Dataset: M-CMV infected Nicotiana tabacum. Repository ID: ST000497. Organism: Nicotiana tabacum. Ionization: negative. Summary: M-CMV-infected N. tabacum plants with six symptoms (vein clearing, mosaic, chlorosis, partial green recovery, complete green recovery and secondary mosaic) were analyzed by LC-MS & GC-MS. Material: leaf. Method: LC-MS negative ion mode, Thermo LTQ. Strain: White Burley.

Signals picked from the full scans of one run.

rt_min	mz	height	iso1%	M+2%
4.55	329.3	1.6e4	19	-
4.57	83.0	7.5e3	-	-
4.59	341.3	8.1e3	22	-
4.67	309.2	1.0e4	19	-
4.70	157.1	1.5e4	-	-
4.73	715.0	6.2e3	40	14
4.75	293.2	2.3e5	17	3
4.75	587.0	1.3e4	30	13
4.75	377.0	1.3e4	28	7
4.75	329.3	5.6e3	-	-
4.76	305.1	4.8e3	26	-
4.77	343.3	6.0e3	24	-
4.83	447.3	8.8e3	26	9
4.83	311.2	6.5e3	-	-
4.88	483.2	6.2e3	29	12
4.89	197.1	1.0e4	-	-
4.89	311.3	8.6e3	-	-
4.90	423.3	5.5e3	26	23
4.92	309.2	2.0e4	20	-
4.94	435.3	7.7e3	25	-
4.95	291.3	5.9e3	-	-
4.98	190.2	4.4e5	11	1
4.98	189.4	1.1e5	-	-
4.98	188.4	1.4e4	-	-
4.99	291.3	2.7e4	22	-
4.99	226.2	1.1e4	-	-
5.00	171.2	8.2e3	-	-
5.02	309.3	1.5e4	21	-
5.03	505.5	7.2e3	28	14
5.03	250.2	4.9e3	-	-
5.04	491.5	4.0e4	31	6
5.04	311.4	1.9e4	21	-
5.04	337.2	1.6e4	21	10
5.04	292.2	6.8e3	-	-
5.04	428.8	5.1e3	-	-
5.05	277.3	8.0e3	-	-
5.08	447.2	3.2e4	22	12
5.08	380.3	6.4e3	-	-
5.12	269.3	6.0e3	-	-
5.12	194.1	5.7e3	19	-
